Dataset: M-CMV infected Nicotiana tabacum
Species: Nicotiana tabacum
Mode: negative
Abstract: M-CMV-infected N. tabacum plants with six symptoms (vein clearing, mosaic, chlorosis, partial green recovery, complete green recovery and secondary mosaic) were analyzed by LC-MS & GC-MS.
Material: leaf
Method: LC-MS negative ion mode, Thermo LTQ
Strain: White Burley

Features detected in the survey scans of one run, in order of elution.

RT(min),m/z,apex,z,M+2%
3.65,684.5,1.3e3,-,-
3.65,521.2,1.2e3,-,-
3.65,86.2,1.0e3,-,-
3.65,947.1,9.5e2,-,-
3.65,474.2,8.8e2,-,-
3.65,559.3,8.5e2,-,-
3.65,534.2,7.0e2,-,-
3.65,843.5,3.2e3,1,-
3.65,601.0,2.5e3,-,-
3.65,474.5,1.2e3,-,-
3.65,494.4,1.2e3,-,-
3.65,204.1,1.1e3,-,-
3.65,541.2,9.6e2,-,-
3.65,543.2,8.8e2,-,-
3.65,493.1,8.7e2,-,-
3.65,379.2,8.0e2,-,-
3.65,540.4,7.0e2,-,-
3.66,215.1,4.0e3,1,-
3.66,315.3,1.7e3,-,-
3.66,865.2,1.6e3,-,-
3.66,443.3,1.1e3,-,-
3.66,470.5,9.8e2,-,-
3.66,802.5,9.6e2,-,-
3.66,477.0,9.2e2,-,-
3.66,515.1,8.1e2,-,-
3.67,444.5,2.1e3,1,-
3.67,585.4,1.6e3,-,-
3.67,896.5,1.4e3,1,-
3.67,391.4,1.4e3,-,-
3.67,785.4,1.1e3,1,-
3.67,925.5,9.8e2,1,-
3.68,984.4,2.2e3,-,-
3.68,468.4,1.1e3,-,-
3.68,858.9,7.3e2,-,-
3.69,483.4,2.4e3,1,-
3.69,289.2,1.2e3,-,-
3.69,206.3,1.1e3,-,-
3.69,399.2,9.2e2,-,-
3.69,853.4,8.2e2,-,-
3.70,698.3,5.3e3,1,14
